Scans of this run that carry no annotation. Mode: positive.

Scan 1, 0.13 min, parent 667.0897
- 158.966,14
- 186.969,12
- 229.087,8
- 247.938,8
- 320.815,6
- 333.946,5
- 338.880,8
- 342.828,5
- 456.886,8
- 487.775,6
- 567.532,11
- 585.800,5
- 610.943,6
- 621.841,4
- 622.027,100
- 623.021,18
- 624.035,5

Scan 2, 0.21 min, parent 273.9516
- 128.897,6
- 140.918,5
- 158.925,13
- 160.921,8
- 170.928,5
- 176.940,5
- 186.923,11
- 191.087,9
- 202.904,11
- 206.929,11
- 208.242,8
- 208.952,9
- 214.922,69
- 215.926,7
- 216.951,6
- 220.904,7
- 221.904,7
- 232.928,48
- 233.941,11
- 240.919,6
- 249.909,10
- 249.943,5
- 250.939,100
- 251.944,20
- 257.150,7
- 263.079,9
- 266.916,8
- 267.936,6
- 268.951,18

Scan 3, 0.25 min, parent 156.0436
- 96.923,11
- 96.970,4
- 110.077,9
- 112.048,5
- 124.005,5
- 149.029,4
- 156.043,100

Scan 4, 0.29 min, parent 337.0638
- 112.085,1
- 132.005,2
- 146.020,3
- 158.021,1
- 160.033,1
- 162.029,1
- 164.033,1
- 174.018,1
- 175.045,2
- 178.014,2
- 178.051,1
- 182.047,1
- 189.062,1
- 190.009,1
- 203.076,5
- 204.027,12
- 204.082,1
- 205.026,1
- 218.061,1
- 221.086,1
- 231.076,1
- 233.055,2
- 234.060,1
- 247.069,2
- 247.231,1
- 248.056,1
- 265.065,1
- 272.016,1
- 277.028,1
- 279.058,9
- 280.062,1
- 293.074,1
- 300.004,1
- 319.045,1
- 337.063,100

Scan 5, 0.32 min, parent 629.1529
- 279.058,2
- 315.082,13
- 337.064,100
- 338.067,12
- 339.069,2
- 629.156,9

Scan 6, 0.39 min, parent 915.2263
- 287.055,4
- 293.101,4
- 305.066,3
- 315.081,6
- 331.051,79
- 332.052,8
- 333.058,5
- 334.041,2
- 337.063,13
- 349.061,7
- 490.099,2
- 623.051,2
- 623.136,100
- 624.076,2
- 624.139,25
- 625.141,6
- 627.131,3
- 629.146,8
- 661.090,3

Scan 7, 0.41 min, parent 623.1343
- 207.045,4
- 225.055,5
- 229.927,2
- 243.067,3
- 267.939,3
- 269.046,5
- 269.941,3
- 287.058,12
- 288.056,3
- 289.943,3
- 305.068,5
- 315.079,2
- 331.047,100
- 332.049,12
- 333.054,5
- 337.016,2
- 349.053,10
- 373.969,3
- 393.974,4
- 413.980,7
- 455.995,3
- 475.990,3
- 477.992,5
- 540.004,23
- 558.017,11
- 623.134,42

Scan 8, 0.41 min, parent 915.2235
- 269.040,3
- 287.060,3
- 293.098,6
- 315.085,7
- 331.051,89
- 332.057,12
- 333.053,9
- 335.047,2
- 337.062,13
- 349.057,8
- 623.135,100
- 624.137,16
- 625.136,6
- 626.143,3
- 629.147,7

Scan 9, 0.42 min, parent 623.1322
- 227.938,3
- 247.930,4
- 261.083,4
- 267.941,5
- 269.043,11
- 287.057,26
- 305.070,6
- 311.943,3
- 331.048,100
- 331.957,6
- 332.051,13
- 333.051,6
- 349.057,23
- 393.966,5
- 395.963,3
- 413.980,3
- 415.970,6
- 455.992,5
- 475.997,7
- 477.988,12
- 540.002,26
- 541.010,8
- 558.015,8
- 623.136,57

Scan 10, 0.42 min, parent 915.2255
- 287.059,6
- 293.099,4
- 305.066,3
- 315.077,9
- 331.050,81
- 332.051,7
- 333.055,14
- 337.064,21
- 349.061,5
- 623.135,100
- 624.139,31
- 625.143,4
- 626.151,2
- 629.168,4
- 645.109,2

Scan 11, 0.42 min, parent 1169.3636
- 293.100,100
- 294.106,16
- 295.103,5
- 585.187,16
- 586.188,4
- 877.283,3

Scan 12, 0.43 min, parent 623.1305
- 181.061,3
- 186.963,3
- 213.055,4
- 225.053,4
- 226.053,3
- 265.950,3
- 267.945,5
- 274.935,3
- 287.057,26
- 290.008,3
- 290.928,3
- 305.067,11
- 309.956,3
- 329.957,4
- 331.048,100
- 331.961,4
- 332.051,10
- 333.047,5
- 337.060,4
- 349.058,9
- 349.968,3
- 350.057,4
- 351.962,3
- 393.970,5
- 413.983,3
- 415.966,5
- 455.988,6
- 475.995,3
- 477.986,10
- 540.005,30
- 541.009,4
- 558.016,7
- 559.014,4
- 623.135,42

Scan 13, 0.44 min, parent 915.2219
- 160.060,2
- 261.077,2
- 269.048,2
- 287.058,6
- 293.105,5
- 305.065,3
- 315.079,5
- 331.052,58
- 332.048,8
- 333.052,3
- 337.064,10
- 349.052,9
- 623.135,100
- 624.138,21
- 625.139,9
- 627.139,4
- 629.159,4

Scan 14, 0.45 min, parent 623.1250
- 225.055,7
- 225.931,3
- 227.995,3
- 228.918,3
- 229.922,4
- 243.064,5
- 246.917,3
- 269.045,4
- 287.056,19
- 288.935,3
- 305.066,4
- 311.948,3
- 331.048,100
- 331.957,6
- 332.051,13
- 337.058,3
- 349.059,17
- 393.971,6
- 413.978,3
- 475.998,4
- 477.994,11
- 478.993,5
- 540.005,18
- 558.014,5
- 623.134,45

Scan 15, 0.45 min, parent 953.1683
- 132.067,6
- 134.048,5
- 160.046,5
- 293.100,20
- 294.093,4
- 315.033,4
- 315.078,100
- 316.087,12
- 317.085,10
- 331.058,13
- 369.001,10
- 375.006,3
- 561.145,5
- 659.986,4
- 660.073,28
- 660.966,3
- 661.080,87
- 662.076,20
- 662.439,3
- 663.090,16
- 665.076,5
- 667.093,13
- 668.120,7
- 691.065,3
- 707.059,6
- 711.101,5
- 719.088,6
- 729.024,5
- 763.085,5
- 953.179,4

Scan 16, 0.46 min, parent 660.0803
- 165.955,6
- 255.043,6
- 257.072,6
- 308.968,4
- 315.082,100
- 316.079,21
- 317.109,7
- 368.002,5
- 368.994,16
- 386.997,6
- 456.022,5
- 457.039,7
- 518.065,6
- 528.048,9
- 546.105,4
- 553.086,7
- 617.094,5

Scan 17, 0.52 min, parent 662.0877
- 254.893,4
- 268.987,5
- 288.981,4
- 293.094,4
- 315.037,3
- 315.082,100
- 316.086,9
- 349.136,4
- 371.005,4
- 374.011,3
- 375.007,5
- 387.010,2
- 405.012,4
- 475.993,3
- 482.042,4
- 485.039,3
- 502.073,5
- 528.024,9
- 543.107,4
- 546.082,3
- 558.080,3
- 620.227,2
- 622.028,20
- 647.108,3
- 648.098,3
- 660.081,3

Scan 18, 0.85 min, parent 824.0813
- 177.017,6
- 200.073,5
- 203.054,71
- 204.038,6
- 217.122,5
- 221.076,9
- 412.881,9
- 544.996,9
- 618.782,9
- 643.936,9
- 644.006,100
- 658.996,8
- 665.771,7
- 674.333,10
- 685.325,14
- 689.086,9
- 710.770,5
- 713.951,7
- 736.852,8
- 748.707,5
- 758.925,5
- 780.806,10
- 783.954,10

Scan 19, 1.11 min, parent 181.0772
- 95.973,6
- 97.974,5
- 134.152,7
- 138.069,13
- 141.959,12
- 159.957,12
- 181.073,100

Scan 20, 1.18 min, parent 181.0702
- 113.964,27
- 123.046,29
- 130.963,20
- 131.989,25
- 138.071,100
- 141.962,39
- 147.985,27
- 159.968,94
- 160.014,25

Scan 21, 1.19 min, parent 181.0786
- 97.969,74
- 113.968,39
- 137.031,62
- 138.067,65
- 139.966,36
- 141.958,100
- 153.146,36
- 158.040,48
- 159.953,30

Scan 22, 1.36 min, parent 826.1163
- 188.074,5
- 189.075,5
- 203.056,22
- 205.097,33
- 207.113,5
- 249.057,4
- 358.938,4
- 549.842,3
- 602.960,3
- 604.903,5
- 621.006,7
- 622.029,100
- 622.120,4
- 623.027,17
- 624.120,3
- 625.879,4
- 629.003,4
- 643.077,4
- 644.007,16
- 645.008,11
- 647.934,5
- 658.849,5
- 667.357,6
- 700.403,4
- 730.821,4
- 766.716,6
- 769.947,3
- 778.064,3

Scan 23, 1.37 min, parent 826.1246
- 146.063,6
- 164.918,6
- 188.069,16
- 189.074,6
- 205.096,36
- 206.109,7
- 227.079,6
- 249.055,6
- 398.980,4
- 537.074,6
- 586.069,4
- 607.392,4
- 621.925,4
- 622.026,100
- 623.013,12
- 624.037,4
- 640.525,5
- 644.014,21
- 644.998,5
- 650.735,7
- 690.217,6
- 690.959,3
- 719.047,6
- 723.749,6
- 723.944,5
- 738.956,6
- 747.016,8
- 756.880,3
- 760.970,4
- 766.813,5
- 787.313,5
- 810.752,7

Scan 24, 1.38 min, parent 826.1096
- 135.006,6
- 140.070,6
- 182.081,4
- 183.999,5
- 188.073,12
- 189.075,5
- 198.899,5
- 203.050,12
- 204.056,6
- 205.102,30
- 206.102,8
- 207.117,4
- 249.059,6
- 276.933,4
- 334.937,3
- 465.982,7
- 498.990,4
- 511.208,4
- 542.022,4
- 616.948,5
- 622.031,100
- 622.946,5
- 623.029,21
- 627.811,3
- 637.017,6
- 644.013,31
- 647.985,4
- 664.928,3
- 684.671,4
- 684.709,6
- 713.671,4
- 721.085,6
- 755.935,3
- 756.084,5
- 788.961,3
- 805.970,4

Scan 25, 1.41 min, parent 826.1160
- 117.070,3
- 188.071,18
- 192.919,5
- 203.055,10
- 203.095,6
- 205.036,3
- 205.102,24
- 206.101,4
- 269.997,4
- 371.975,3
- 391.982,4
- 395.954,4
- 413.970,3
- 434.002,4
- 457.974,3
- 513.949,4
- 540.011,3
- 574.043,3
- 607.359,8
- 622.031,100
- 623.027,14
- 623.095,3
- 624.025,4
- 644.015,10
- 645.026,8
- 646.018,2
- 664.973,4
- 669.536,4
- 684.977,3
- 722.375,5
- 726.440,4
- 745.807,5
- 746.988,5
- 760.068,2
- 768.942,3
- 797.938,2

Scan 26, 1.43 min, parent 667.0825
- 288.930,8
- 334.051,8
- 351.112,6
- 459.906,12
- 470.847,5
- 477.976,5
- 478.992,6
- 480.814,7
- 505.554,13
- 528.921,7
- 531.892,9
- 531.934,7
- 535.352,7
- 540.010,13
- 546.902,9
- 559.023,7
- 586.921,8
- 619.428,5
- 622.026,100
- 623.009,12
- 623.057,5
- 623.732,5
- 624.045,7
- 624.102,4
- 625.032,6

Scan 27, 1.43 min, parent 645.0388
- 131.071,90
- 205.103,87
- 227.085,56
- 342.020,100
- 360.727,44
- 407.027,72
- 472.853,54
- 488.996,97
- 506.946,64
- 511.865,44
- 526.888,62
- 534.993,90

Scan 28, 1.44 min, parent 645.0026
- 227.081,30
- 249.063,100
- 336.857,37
- 390.994,46
- 484.940,36
- 572.823,37
- 573.940,30

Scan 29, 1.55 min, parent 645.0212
- 83.022,47
- 380.792,30
- 432.883,46
- 444.698,33
- 468.083,27
- 589.897,44
- 599.869,41
- 623.988,23
- 645.018,100

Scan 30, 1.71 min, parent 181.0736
- 110.963,9
- 113.967,6
- 124.050,9
- 141.964,9
- 159.971,20
- 181.075,100

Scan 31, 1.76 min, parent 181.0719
- 113.967,3
- 124.051,11
- 131.978,3
- 141.962,10
- 181.076,100

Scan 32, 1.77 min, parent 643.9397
- 203.048,64
- 384.972,64
- 460.872,100
- 480.847,43
- 512.769,68
- 539.846,89
- 584.699,47
- 585.975,55

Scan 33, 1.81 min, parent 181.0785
- 97.970,30
- 107.872,24
- 111.965,20
- 113.965,18
- 124.050,100
- 126.946,20
- 139.955,22
- 141.961,62
- 159.971,17

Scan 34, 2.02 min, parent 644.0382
- 137.053,74
- 164.922,74
- 189.088,100
- 209.103,70
- 330.654,70
- 356.900,61
- 396.995,52
- 456.908,72
- 465.909,72
- 488.888,72
- 598.978,56
- 602.947,46

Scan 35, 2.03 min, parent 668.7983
- 166.941,6
- 168.071,6
- 172.053,11
- 175.035,15
- 204.057,5
- 223.111,9
- 276.761,5
- 278.026,4
- 320.981,7
- 331.954,5
- 333.956,6
- 359.945,6
- 412.020,6
- 432.873,8
- 483.129,6
- 492.782,8
- 492.844,6
- 497.965,6
- 512.908,8
- 544.763,6
- 565.841,6
- 567.049,9
- 571.769,9
- 577.267,5
- 582.008,5
- 597.793,7
- 622.029,100
- 623.018,6
- 623.063,8
- 623.905,7
- 624.017,7
- 624.056,6
- 626.494,6
- 642.873,10
- 643.883,6
- 660.872,6

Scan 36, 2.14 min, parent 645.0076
- 132.993,45
- 212.016,67
- 328.961,100
- 331.977,79
- 405.938,57
- 435.818,62
- 463.774,40
- 466.875,74
- 479.777,48
- 536.169,60
- 558.721,55
- 586.885,50

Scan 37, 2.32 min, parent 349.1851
- 128.052,8
- 192.883,7
- 199.029,11
- 233.014,6
- 244.964,4
- 251.978,7
- 254.016,4
- 286.834,4
- 329.096,5
- 349.186,100

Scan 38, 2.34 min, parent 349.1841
- 191.065,11
- 231.023,11
- 232.882,10
- 264.912,9
- 264.964,10
- 291.116,7
- 349.187,100

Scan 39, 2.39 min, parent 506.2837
- 86.096,30
- 118.032,14
- 129.061,17
- 147.079,12
- 159.095,54
- 170.060,14
- 172.075,15
- 175.074,31
- 223.023,14
- 228.099,13
- 239.023,16
- 271.174,17
- 288.197,17
- 299.168,17
- 303.173,15
- 345.352,17
- 347.163,14
- 347.262,13
- 348.038,16
- 357.046,14
- 375.244,17
- 416.233,20
- 430.674,15
- 437.911,23
- 450.774,13
- 454.256,15
- 459.243,14
- 474.262,19
- 487.296,21
- 487.796,13
- 489.316,17
- 494.273,17
- 501.538,27
- 502.030,29
- 502.602,19
- 506.285,100

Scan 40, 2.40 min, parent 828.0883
- 106.052,8
- 180.116,8
- 187.069,10
- 222.122,9
- 226.112,7
- 315.957,13
- 327.189,14
- 441.980,10
- 459.253,7
- 469.251,9
- 492.772,7
- 538.933,7
- 565.305,13
- 697.334,9
- 702.737,9
- 715.356,8
- 716.157,8
- 747.929,11
- 752.344,8
- 766.393,10
- 769.894,9
- 770.380,9
- 774.158,14
- 774.850,9
- 775.857,11
- 777.024,8
- 779.231,11
- 787.584,10
- 797.930,8
- 815.860,9
- 817.928,7
- 819.915,11
- 822.078,13
- 828.089,100

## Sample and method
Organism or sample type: Homo sapiens
Mass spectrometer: maXis
Preparation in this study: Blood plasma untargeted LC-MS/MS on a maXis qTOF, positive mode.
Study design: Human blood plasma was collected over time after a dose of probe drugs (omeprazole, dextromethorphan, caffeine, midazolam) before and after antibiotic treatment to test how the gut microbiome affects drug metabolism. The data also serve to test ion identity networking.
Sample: material: blood plasma; time: 060 min after dosing; clinical group: after antibiotics; method: LC-MS/MS positive mode maXis; treatment: probe drugs (omeprazole, dextromethorphan, caffeine, midazolam)
Project: INN - Drug Metabolism Blood
Keywords: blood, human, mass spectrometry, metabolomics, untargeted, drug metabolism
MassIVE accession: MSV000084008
